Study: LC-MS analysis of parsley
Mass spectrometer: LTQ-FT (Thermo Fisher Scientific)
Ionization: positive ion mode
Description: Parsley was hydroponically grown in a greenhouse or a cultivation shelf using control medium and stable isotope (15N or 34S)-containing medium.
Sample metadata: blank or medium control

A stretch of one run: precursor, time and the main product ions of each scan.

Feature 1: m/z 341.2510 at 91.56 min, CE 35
121.108(32)
142.973(32)
173.052(34)
209.037(49)
223.131(40)
247.311(55)
305.257(72)
323.261(1000)

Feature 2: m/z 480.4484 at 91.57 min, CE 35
179.998(141)
266.233(163)
277.304(186)
293.235(167)
318.380(218)
322.277(136)
335.160(155)
339.380(153)
340.165(292)
367.279(190)
380.366(169)
392.087(175)
393.443(348)
412.755(166)
416.811(145)
420.194(1000)
422.485(244)
423.398(345)
439.364(160)
445.413(289)
462.262(820)
463.247(721)

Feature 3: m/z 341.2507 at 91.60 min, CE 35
121.017(31)
142.999(31)
187.041(31)
208.993(42)
295.277(31)
305.245(60)
313.229(31)
323.262(1000)

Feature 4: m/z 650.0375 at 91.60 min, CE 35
329.317(281)
349.374(142)
393.399(172)
394.276(152)
405.126(142)
476.944(242)
491.444(191)
519.293(226)
533.348(217)
536.533(167)
545.510(150)
547.734(300)
562.428(201)
587.125(138)
589.448(823)
590.952(182)
591.892(284)
603.517(177)
608.334(149)
613.229(322)
631.473(1000)
632.698(262)

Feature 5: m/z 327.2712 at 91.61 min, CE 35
130.069(34)
214.069(30)
228.275(34)
249.268(39)
250.146(45)
292.208(47)
310.190(1000)

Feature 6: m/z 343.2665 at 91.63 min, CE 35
109.117(30)
255.196(42)
301.266(67)
307.279(66)
324.665(117)
325.347(1000)

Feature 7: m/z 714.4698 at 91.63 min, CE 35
283.274(234)
329.041(192)
393.392(184)
415.191(222)
420.879(330)
425.327(237)
428.272(205)
436.421(233)
522.582(177)
544.431(299)
548.515(187)
566.036(206)
583.710(333)
613.262(214)
616.157(229)
617.088(381)
654.029(373)
664.391(236)
678.682(448)
695.536(249)
696.373(1000)
697.298(607)

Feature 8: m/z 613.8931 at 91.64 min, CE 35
239.152(532)
293.218(369)
329.235(710)
362.375(443)
367.182(398)
407.448(347)
425.144(1000)
439.035(389)
440.217(452)
446.505(350)
469.182(548)
511.157(345)
513.471(422)
525.408(702)
539.423(647)
552.960(480)
553.652(523)
555.428(460)
569.251(474)
578.129(611)
595.264(975)
596.032(411)

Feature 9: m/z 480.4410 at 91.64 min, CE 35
207.112(192)
264.873(105)
289.281(203)
291.261(153)
322.232(104)
323.887(101)
337.139(105)
338.331(116)
350.064(125)
361.414(111)
380.130(104)
392.307(143)
393.349(127)
406.388(228)
419.361(115)
420.504(310)
421.348(160)
422.386(182)
423.238(337)
445.232(243)
462.397(1000)
463.330(465)

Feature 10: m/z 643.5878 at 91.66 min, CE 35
253.107(232)
309.378(207)
325.114(180)
329.009(186)
347.080(162)
370.961(268)
381.051(166)
396.264(189)
410.454(160)
438.951(260)
456.068(140)
521.787(139)
531.397(200)
567.383(225)
569.382(238)
570.321(256)
584.493(193)
591.576(160)
594.597(200)
609.344(195)
626.540(1000)
627.541(789)

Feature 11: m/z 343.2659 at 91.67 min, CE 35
255.180(37)
301.249(32)
307.310(75)
325.160(1000)

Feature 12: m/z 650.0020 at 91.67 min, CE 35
291.362(232)
369.006(141)
388.130(162)
405.223(224)
406.657(231)
407.826(181)
427.069(183)
459.341(160)
481.305(136)
491.378(137)
517.383(186)
519.269(259)
533.395(151)
537.378(184)
561.468(242)
587.456(151)
589.412(934)
591.179(513)
592.429(160)
617.268(166)
631.524(1000)
632.514(258)

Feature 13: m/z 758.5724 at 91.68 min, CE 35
225.192(233)
279.338(162)
321.137(200)
368.331(212)
429.363(423)
484.309(240)
534.397(358)
609.063(443)
626.379(166)
640.365(234)
670.473(227)
671.589(166)
696.427(402)
697.727(204)
698.674(608)
707.502(304)
714.364(344)
715.597(406)
721.818(249)
723.217(279)
740.362(1000)
741.049(214)

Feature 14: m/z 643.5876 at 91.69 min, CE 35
236.977(188)
239.172(139)
253.145(166)
277.277(157)
323.372(141)
329.173(212)
336.296(126)
444.486(181)
472.387(137)
482.887(127)
514.408(165)
547.482(134)
548.325(133)
570.300(173)
584.556(227)
587.701(233)
591.071(327)
609.190(150)
612.698(164)
626.380(1000)
627.261(413)
634.958(141)

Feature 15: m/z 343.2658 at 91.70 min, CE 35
123.066(36)
249.309(31)
255.134(32)
301.267(43)
307.350(38)
324.747(302)
325.385(1000)

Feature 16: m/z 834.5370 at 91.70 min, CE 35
249.311(70)
261.329(114)
313.306(716)
317.273(114)
335.365(389)
339.314(56)
451.080(71)
460.426(84)
490.777(62)
539.312(312)
559.541(74)
561.347(114)
573.474(1000)
578.274(78)
591.297(680)
608.284(90)
746.899(62)
760.671(75)
781.603(61)
799.545(220)
816.885(582)
817.513(442)

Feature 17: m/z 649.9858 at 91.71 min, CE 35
260.991(96)
327.384(106)
338.795(97)
375.204(93)
393.202(107)
403.254(106)
405.337(165)
417.129(145)
519.470(123)
531.412(103)
549.500(194)
561.463(349)
575.432(282)
589.552(440)
591.397(414)
603.116(111)
603.775(94)
605.490(99)
606.764(105)
614.457(106)
631.530(1000)
632.607(528)

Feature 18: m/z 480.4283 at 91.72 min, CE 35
136.943(128)
210.995(141)
277.309(117)
291.154(154)
295.179(160)
306.894(349)
321.190(299)
330.685(192)
334.229(126)
337.265(192)
376.334(131)
379.210(147)
392.432(346)
393.472(254)
418.487(138)
420.387(244)
422.340(114)
423.458(254)
432.100(159)
435.415(305)
462.087(1000)
463.187(417)

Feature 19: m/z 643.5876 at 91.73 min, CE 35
199.147(215)
203.169(160)
294.926(175)
398.333(309)
457.374(155)
494.712(143)
513.357(180)
531.756(163)
556.606(205)
568.426(271)
582.433(246)
584.430(179)
587.459(150)
595.267(348)
596.998(149)
601.053(169)
603.410(400)
608.441(246)
612.655(201)
613.385(227)
626.272(722)
627.364(1000)

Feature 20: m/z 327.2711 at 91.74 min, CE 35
130.895(32)
137.001(83)
181.135(60)
183.102(94)
185.220(40)
197.044(99)
215.049(32)
229.090(58)
250.990(130)
253.031(223)
255.074(252)
283.296(46)
297.207(82)
311.166(1000)

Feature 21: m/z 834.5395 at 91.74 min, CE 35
260.961(50)
313.295(460)
335.304(298)
451.254(77)
458.511(43)
462.285(46)
539.192(121)
561.175(345)
573.362(717)
590.865(181)
591.487(517)
629.606(47)
681.655(48)
744.007(75)
760.406(46)
771.085(62)
774.894(138)
781.216(124)
788.613(51)
799.288(394)
816.629(133)
817.327(1000)

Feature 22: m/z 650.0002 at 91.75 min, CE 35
277.314(248)
407.483(173)
433.197(281)
445.412(213)
459.398(176)
461.251(204)
489.545(183)
491.396(204)
519.306(282)
535.476(255)
537.381(288)
545.355(261)
561.411(300)
565.346(185)
575.503(298)
587.511(323)
589.579(405)
591.345(581)
592.537(257)
593.523(252)
631.463(1000)
632.528(646)

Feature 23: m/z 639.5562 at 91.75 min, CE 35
250.951(101)
261.155(88)
283.298(138)
311.254(208)
371.102(160)
387.338(142)
389.318(615)
393.214(100)
406.814(348)
451.280(112)
477.234(90)
495.129(90)
509.354(126)
535.573(89)
538.000(95)
539.130(95)
551.404(85)
579.363(411)
593.743(93)
611.735(104)
620.708(183)
621.587(1000)

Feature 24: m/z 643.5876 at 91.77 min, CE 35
211.001(232)
255.106(292)
368.159(251)
379.343(233)
383.067(536)
421.365(352)
423.229(585)
439.296(432)
481.302(271)
499.470(329)
501.230(228)
511.310(424)
531.433(228)
539.344(337)
555.188(1000)
569.358(874)
576.384(295)
583.318(547)
585.436(306)
597.462(293)
625.246(954)
626.389(321)

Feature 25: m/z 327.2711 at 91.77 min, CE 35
130.825(31)
136.962(65)
144.899(35)
176.990(34)
181.171(52)
183.045(56)
213.038(39)
215.084(51)
239.171(41)
249.190(41)
251.055(113)
252.831(209)
255.091(190)
281.218(31)
283.252(70)
293.296(31)
297.260(67)
311.196(1000)
312.255(32)

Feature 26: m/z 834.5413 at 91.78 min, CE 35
242.960(56)
261.232(200)
313.268(497)
317.371(77)
335.329(250)
539.403(129)
561.302(82)
562.622(69)
573.437(606)
591.246(1000)
631.667(54)
648.165(70)
660.825(65)
672.557(71)
745.242(52)
774.575(63)
781.348(147)
784.141(93)
788.380(59)
799.206(233)
816.770(577)
817.502(772)

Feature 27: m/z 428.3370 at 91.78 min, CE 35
138.018(93)
189.065(76)
241.855(104)
255.220(230)
256.186(98)
267.957(96)
296.074(94)
302.122(140)
317.200(103)
351.298(120)
366.178(96)
367.655(174)
368.318(88)
370.266(88)
379.424(103)
381.973(96)
387.269(143)
392.318(79)
393.257(83)
397.105(100)
410.410(1000)
411.282(155)

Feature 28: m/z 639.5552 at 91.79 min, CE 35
311.294(239)
325.125(105)
371.248(146)
377.716(110)
387.317(240)
389.120(710)
397.349(97)
406.139(119)
406.862(266)
425.151(112)
439.339(141)
481.184(107)
509.242(149)
547.417(97)
551.650(131)
565.312(198)
579.544(340)
581.392(133)
593.599(107)
595.682(110)
611.486(328)
621.381(1000)

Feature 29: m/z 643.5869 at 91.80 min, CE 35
370.862(423)
395.144(366)
415.395(262)
453.420(260)
455.275(402)
469.513(284)
471.569(310)
477.267(317)
481.580(691)
483.262(295)
506.579(351)
511.120(624)
513.131(545)
541.592(309)
555.304(1000)
583.526(572)
585.346(435)
597.525(855)
607.123(296)
607.841(569)
611.516(275)
626.091(843)

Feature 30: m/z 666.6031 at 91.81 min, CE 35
255.019(129)
281.263(121)
297.331(121)
323.324(114)
325.162(143)
345.085(115)
360.945(155)
387.326(125)
397.233(146)
405.297(148)
433.284(179)
435.219(161)
481.549(171)
551.392(180)
565.459(114)
579.840(147)
593.299(321)
607.546(1000)
609.419(204)
623.625(129)
649.684(849)
650.986(132)

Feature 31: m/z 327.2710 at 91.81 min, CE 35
133.031(46)
137.007(60)
175.020(48)
181.054(43)
183.049(39)
197.049(54)
214.993(34)
229.176(46)
250.246(57)
250.946(126)
252.984(190)
255.158(176)
283.324(40)
293.227(72)
297.142(76)
298.218(53)
309.202(32)
311.200(1000)

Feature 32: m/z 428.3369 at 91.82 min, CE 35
182.898(150)
197.237(93)
208.017(112)
229.203(95)
254.097(135)
298.739(110)
301.220(115)
315.372(113)
317.961(95)
322.391(100)
325.354(113)
339.281(171)
361.197(163)
365.240(222)
366.341(103)
379.161(372)
382.380(195)
383.472(197)
392.470(191)
396.897(232)
410.442(1000)
411.251(168)

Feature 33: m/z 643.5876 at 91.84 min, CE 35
254.924(204)
279.251(118)
280.882(90)
323.092(167)
325.131(188)
353.244(119)
365.172(213)
379.076(190)
385.388(105)
394.305(102)
483.080(92)
485.284(90)
495.482(90)
514.941(83)
525.289(161)
558.574(82)
569.408(251)
585.635(166)
599.544(157)
613.530(92)
625.344(1000)
626.235(194)

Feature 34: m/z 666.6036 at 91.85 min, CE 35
293.209(190)
329.281(223)
333.093(272)
365.292(278)
377.207(281)
378.957(208)
417.241(450)
423.131(395)
435.323(603)
459.336(219)
461.282(237)
509.422(375)
535.283(245)
553.511(191)
565.724(192)
569.365(226)
571.151(246)
593.425(565)
607.433(434)
609.405(735)
631.617(215)
649.536(1000)

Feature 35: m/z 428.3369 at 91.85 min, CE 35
177.058(96)
185.133(147)
265.031(114)
268.298(153)
269.084(141)
277.235(119)
289.001(118)
296.007(108)
308.177(101)
310.269(177)
312.374(179)
316.375(182)
317.288(150)
326.084(145)
340.104(191)
358.783(300)
368.238(453)
374.286(148)
379.079(279)
382.045(160)
410.218(1000)
411.275(703)

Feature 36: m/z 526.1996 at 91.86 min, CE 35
253.145(128)
278.052(111)
282.189(215)
293.360(187)
295.205(192)
327.263(164)
340.363(164)
349.392(220)
352.405(399)
366.326(130)
381.402(149)
427.397(156)
438.191(190)
452.293(233)
466.342(191)
467.315(387)
468.291(593)
484.490(182)
493.233(193)
507.361(1000)
508.445(546)
509.344(299)

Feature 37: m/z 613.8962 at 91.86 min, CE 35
235.215(406)
295.187(224)
325.313(334)
339.186(255)
351.268(314)
367.209(293)
381.285(360)
421.354(359)
425.237(383)
439.118(314)
441.256(255)
467.311(276)
468.492(238)
525.219(511)
527.320(280)
539.457(482)
540.301(364)
553.252(357)
555.321(211)
577.832(289)
595.485(1000)
596.350(528)

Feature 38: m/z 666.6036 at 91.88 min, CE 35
281.176(117)
311.297(203)
351.182(181)
467.329(136)
478.263(112)
492.987(148)
499.425(96)
523.310(123)
548.503(172)
578.592(255)
591.661(227)
594.847(105)
606.330(204)
607.263(117)
608.521(127)
621.472(93)
622.462(125)
630.399(166)
631.090(143)
648.287(1000)
649.044(185)
650.354(281)

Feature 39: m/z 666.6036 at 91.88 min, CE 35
247.243(158)
267.080(83)
311.315(105)
351.229(167)
390.464(91)
421.263(120)
422.173(83)
437.250(144)
439.132(151)
463.322(184)
479.112(109)
507.756(115)
508.994(84)
521.281(97)
527.188(87)
563.502(108)
579.459(204)
592.894(109)
593.539(100)
607.522(381)
609.352(115)
649.514(1000)

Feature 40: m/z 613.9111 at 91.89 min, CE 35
195.107(202)
235.108(211)
307.081(228)
309.212(191)
311.173(238)
349.370(179)
351.267(292)
353.151(190)
383.211(271)
423.417(268)
425.044(311)
465.442(199)
483.150(342)
493.130(185)
498.595(229)
511.474(208)
525.585(371)
539.257(271)
553.401(367)
559.393(224)
582.290(233)
595.365(1000)

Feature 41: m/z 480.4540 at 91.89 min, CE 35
305.125(89)
334.336(91)
335.266(137)
338.384(95)
353.099(125)
363.199(100)
376.306(99)
379.783(122)
381.323(160)
393.179(221)
419.299(140)
420.439(533)
421.445(86)
422.272(185)
423.202(688)
424.723(87)
431.240(86)
434.212(267)
436.254(115)
445.417(142)
462.392(1000)
463.153(294)

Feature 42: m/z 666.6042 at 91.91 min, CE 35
236.999(179)
255.017(120)
295.225(157)
311.347(308)
347.120(223)
411.364(173)
423.181(221)
443.414(122)
519.212(186)
532.102(258)
549.278(266)
554.302(179)
578.375(151)
581.788(149)
585.027(173)
592.518(186)
606.256(458)
613.438(180)
629.827(198)
631.605(179)
648.559(1000)
649.390(266)

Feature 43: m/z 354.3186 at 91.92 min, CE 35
278.231(37)
295.200(51)
313.251(1000)
330.959(401)
336.266(888)

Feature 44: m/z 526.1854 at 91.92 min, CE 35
277.217(301)
278.879(288)
281.056(421)
282.253(273)
295.258(267)
349.127(318)
365.287(241)
380.313(232)
381.229(231)
410.312(481)
449.670(838)
452.377(389)
462.416(415)
465.300(330)
466.468(346)
467.937(285)
476.559(239)
489.366(259)
507.354(865)
508.230(1000)
509.485(276)
517.017(299)

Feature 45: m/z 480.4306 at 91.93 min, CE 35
155.172(116)
210.173(117)
280.159(129)
293.227(68)
307.113(72)
321.073(102)
336.119(65)
337.383(120)
351.404(82)
355.219(94)
378.320(100)
380.126(137)
392.042(139)
393.344(101)
417.758(148)
422.293(267)
423.498(166)
425.203(63)
434.440(155)
444.286(66)
462.375(1000)
463.402(472)

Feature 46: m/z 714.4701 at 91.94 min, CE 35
203.049(126)
222.962(152)
268.102(116)
337.214(160)
345.322(335)
349.282(190)
411.375(157)
444.908(199)
520.147(145)
561.689(135)
586.347(167)
637.520(166)
646.784(297)
652.645(225)
653.578(209)
655.448(188)
657.379(144)
678.291(201)
695.278(144)
696.430(1000)
697.469(831)
698.480(219)

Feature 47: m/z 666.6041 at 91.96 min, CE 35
324.794(328)
354.188(213)
408.189(225)
421.463(233)
427.086(298)
437.332(479)
478.470(841)
510.357(219)
521.337(208)
534.099(222)
567.483(254)
574.595(212)
579.290(432)
602.833(213)
606.521(377)
608.610(517)
609.563(426)
610.519(358)
631.401(444)
648.026(471)
648.629(860)
649.471(1000)

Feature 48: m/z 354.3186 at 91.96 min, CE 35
295.175(70)
313.202(1000)
331.108(325)
336.243(765)
337.114(56)

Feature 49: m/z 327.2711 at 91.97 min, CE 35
144.074(30)
228.015(48)
250.299(98)
282.316(68)
292.095(74)
297.100(41)
310.222(1000)
311.129(32)

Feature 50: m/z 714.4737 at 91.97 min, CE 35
355.208(292)
360.237(293)
397.424(293)
403.170(387)
438.223(490)
446.198(267)
481.329(279)
513.618(297)
556.281(374)
557.380(284)
570.332(282)
584.299(269)
634.342(429)
636.203(291)
640.366(328)
656.530(445)
678.169(412)
678.983(270)
681.024(418)
696.249(1000)
697.529(563)
698.782(679)

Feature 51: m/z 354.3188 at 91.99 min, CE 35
295.278(54)
313.238(1000)
331.205(313)
336.292(939)
337.237(32)

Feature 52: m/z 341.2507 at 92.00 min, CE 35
135.106(32)
169.074(34)
172.990(37)
183.172(36)
209.032(43)
228.958(32)
247.131(48)
305.192(41)
323.214(1000)

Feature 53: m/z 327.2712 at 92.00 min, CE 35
214.032(54)
228.158(37)
250.244(78)
282.221(63)
292.288(44)
297.273(34)
310.166(1000)

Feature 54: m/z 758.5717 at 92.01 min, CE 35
281.181(348)
289.263(177)
326.987(277)
339.188(197)
407.394(195)
460.376(323)
476.437(254)
509.849(312)
523.337(207)
554.300(214)
587.051(172)
595.455(423)
667.753(160)
670.473(178)
673.619(164)
698.636(275)
701.104(280)
712.651(204)
714.850(161)
723.271(279)
740.235(1000)
741.289(301)

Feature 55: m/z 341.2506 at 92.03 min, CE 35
142.974(53)
173.063(38)
209.037(54)
229.165(49)
245.164(31)
247.157(62)
283.047(35)
305.350(56)
323.224(1000)

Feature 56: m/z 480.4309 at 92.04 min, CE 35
140.845(94)
213.963(91)
237.107(92)
264.111(109)
279.335(119)
280.072(103)
333.703(116)
337.280(93)
348.321(107)
361.019(136)
364.349(155)
376.017(158)
381.986(182)
392.039(97)
418.496(397)
420.326(552)
422.271(172)
432.488(99)
434.360(112)
444.669(225)
462.457(1000)
463.435(449)

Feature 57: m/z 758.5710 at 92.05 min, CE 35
281.064(635)
283.171(243)
327.035(273)
343.324(271)
407.046(307)
413.376(460)
420.144(317)
441.105(398)
478.565(407)
498.304(338)
529.284(354)
530.234(275)
586.637(367)
592.617(403)
625.413(304)
642.008(719)
689.327(300)
705.309(788)
714.925(308)
722.674(666)
740.351(1000)
741.292(392)

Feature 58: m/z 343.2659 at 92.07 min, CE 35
123.080(33)
301.189(48)
307.250(53)
325.174(1000)

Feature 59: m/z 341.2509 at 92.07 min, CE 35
143.022(30)
173.002(39)
187.096(47)
209.099(45)
223.203(36)
229.075(48)
247.123(90)
295.233(43)
305.323(56)
323.231(1000)

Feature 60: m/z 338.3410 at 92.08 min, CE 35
111.062(53)
122.977(38)
127.966(35)
135.031(40)
149.043(72)
153.097(45)
170.221(38)
176.966(46)
198.192(51)
212.207(66)
219.249(36)
226.224(53)
240.289(39)
254.274(43)
268.297(39)
282.343(54)
288.866(45)
296.236(36)
302.201(40)
303.360(637)
320.223(453)
321.272(1000)
